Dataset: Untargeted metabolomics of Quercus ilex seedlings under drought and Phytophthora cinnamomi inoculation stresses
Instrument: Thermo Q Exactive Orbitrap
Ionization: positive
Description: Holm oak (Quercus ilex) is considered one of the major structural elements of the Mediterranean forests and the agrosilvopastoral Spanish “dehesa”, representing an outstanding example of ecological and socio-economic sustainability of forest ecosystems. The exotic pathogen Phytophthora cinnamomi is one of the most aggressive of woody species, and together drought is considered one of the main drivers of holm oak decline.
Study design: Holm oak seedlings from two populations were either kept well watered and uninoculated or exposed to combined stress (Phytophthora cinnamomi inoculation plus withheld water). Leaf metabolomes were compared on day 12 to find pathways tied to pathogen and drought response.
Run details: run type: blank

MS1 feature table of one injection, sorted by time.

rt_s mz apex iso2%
571 152.008 3.4e5 -
571 120.959 2.1e5 -
571 113.000 2.0e5 -
572 647.261 1.8e6 -
572 397.095 1.5e6 -
572 403.112 4.6e5 -
572 330.170 2.4e5 -
572 459.328 2.1e5 -
572 133.040 2.0e5 -
572 83.780 2.0e5 -
572 374.326 5.1e5 -
572 386.232 1.9e5 -
572 267.171 6.4e5 -
572 349.271 4.8e5 -
573 683.318 1.4e6 -
573 225.999 2.2e5 -
573 315.157 3.0e5 -
573 341.266 2.6e5 -
573 107.070 2.1e5 -
573 337.235 1.6e6 -
573 259.190 1.2e6 -
573 332.280 3.1e5 -
573 315.252 2.3e5 -
573 259.066 2.1e5 -
573 216.956 2.0e5 -
574 340.211 5.0e5 -
574 217.143 3.2e5 -
574 152.007 2.9e5 -
574 218.994 2.4e5 -
574 143.070 2.3e5 -
574 352.248 7.8e5 -
574 153.070 5.5e5 -
574 431.098 4.1e5 -
574 243.135 3.7e5 -
574 191.082 2.7e5 -
574 385.292 2.6e5 -
574 415.082 2.6e5 -
574 110.036 2.4e5 -
574 179.000 2.4e5 -
574 86.953 2.3e5 -
574 285.167 2.0e5 -
574 381.084 1.4e6 38
574 75.284 1.2e6 -
574 347.133 1.2e6 -
574 379.083 1.0e6 -
574 588.387 1.0e6 -
574 479.260 1.0e6 -
574 379.160 9.3e5 -
574 437.115 8.1e5 -
574 298.132 7.2e5 -
574 559.323 6.4e5 -
574 302.126 6.4e5 -
574 195.583 6.3e5 -
574 293.069 5.3e5 -
574 237.112 4.7e5 -
574 354.226 4.7e5 -
574 410.102 4.7e5 -
574 298.616 4.4e5 -
574 303.694 4.1e5 -
574 389.074 4.1e5 -
574 325.096 4.1e5 -
574 413.110 3.8e5 -
574 290.144 3.6e5 -
574 89.961 3.5e5 -
574 200.088 3.4e5 -
574 391.073 2.4e5 -
574 255.193 2.4e5 -
574 347.197 2.1e5 -
574 75.535 2.1e5 -
574 116.948 2.0e5 -
574 288.253 1.5e6 -
574 74.060 9.1e5 -
574 195.065 7.9e5 -
574 387.077 6.6e5 -
574 311.205 5.5e5 -
574 381.121 4.7e5 -
574 595.266 4.1e5 -
574 322.201 3.5e5 -
574 166.064 3.0e5 -
574 421.099 3.0e5 -
574 367.103 2.4e5 -
574 331.158 2.4e5 -
574 167.988 2.3e5 -
574 106.999 1.9e5 -
575 366.227 3.7e5 -
575 314.931 2.8e5 -
575 235.010 2.5e5 -
575 141.050 1.9e5 -
575 225.091 5.9e5 -
575 85.065 2.0e5 -
576 217.156 5.7e5 -
576 177.163 5.6e5 -
576 195.174 4.8e5 -
576 407.204 2.8e5 -
576 143.950 2.2e5 -
576 93.054 1.2e6 -
576 339.250 6.5e5 -
576 98.961 3.1e5 -
576 206.045 2.8e5 -
576 372.217 2.3e5 -
576 104.963 3.3e5 -
576 225.999 2.9e5 -
576 231.047 2.5e5 -
576 343.130 2.5e5 -
576 181.987 2.2e5 -
577 199.057 2.1e5 -
577 143.036 3.4e5 -
577 165.988 3.0e5 -
577 171.033 2.3e5 -
577 191.143 2.1e5 -
577 323.255 2.1e5 -
577 430.862 2.1e5 -
577 227.200 1.9e5 -
577 251.162 1.9e5 -
577 116.990 6.6e5 -
577 248.937 3.5e5 -
578 149.007 6.5e5 -
578 307.143 4.5e5 -
578 225.182 3.9e5 -
578 234.958 2.3e5 -
578 266.208 2.3e5 -
578 609.281 6.1e5 -
578 361.221 4.4e5 -
578 315.195 4.4e5 -
578 337.177 4.2e5 -
578 266.934 2.2e5 -
578 177.992 1.9e5 -
579 273.185 4.1e5 -
579 135.080 2.9e5 -
579 161.985 2.0e5 -
579 295.167 6.8e5 -
579 119.982 3.0e5 -
579 147.101 2.3e5 -
579 304.299 2.1e5 -
579 267.157 1.9e5 -
579 116.990 7.0e5 -
579 320.256 2.8e5 -
579 367.245 2.2e5 -
579 123.055 2.1e5 -
580 293.172 5.8e5 -
580 284.153 2.3e5 -
580 300.193 2.1e5 -
580 98.961 3.5e5 -
580 251.198 3.3e5 -
580 346.957 2.1e5 -
580 116.981 8.2e5 -
580 293.208 1.8e6 -
580 285.242 6.9e5 -
580 152.008 3.4e5 -
580 358.200 2.9e5 -
580 227.956 2.8e5 -
580 133.029 2.0e5 -
581 271.226 4.8e5 -
581 283.224 2.2e5 -
581 573.358 2.6e5 -
581 156.042 2.4e5 -
581 331.209 1.9e5 -
582 152.008 3.3e5 -
582 341.266 2.1e5 -
582 498.901 2.2e5 -
582 206.044 2.1e5 -
582 113.059 1.9e5 -
583 291.229 1.9e5 -
583 212.143 3.8e5 -
584 326.378 1.2e6 -
584 343.131 3.0e5 -
584 127.034 1.9e5 -
584 301.155 3.0e5 -
584 195.099 2.2e5 -
584 483.271 2.8e5 -
584 623.282 2.3e5 -
585 535.245 5.1e5 -
585 253.177 2.9e5 -
585 186.045 2.1e5 -
585 71.988 1.9e5 -
585 235.166 1.5e6 -
585 116.990 7.7e5 -
585 365.352 5.2e5 -
585 213.185 3.3e5 -
585 135.080 2.3e5 -
585 241.216 2.0e5 -
585 199.057 1.9e5 -
585 270.910 2.2e5 -
585 203.113 1.9e5 -
586 127.048 2.0e5 -
586 225.182 4.7e5 -
586 339.250 4.1e5 -
586 109.064 2.1e5 -
586 253.214 1.9e5 -
586 265.177 4.5e5 -
587 133.029 2.2e5 -
587 262.916 2.0e5 -
587 377.266 1.0e6 -
587 345.239 4.0e5 -
587 207.138 2.6e5 -
587 237.182 2.4e5 -
587 197.115 2.1e5 -
587 217.047 2.0e5 -
587 134.980 2.0e5 -
587 347.255 2.0e5 -
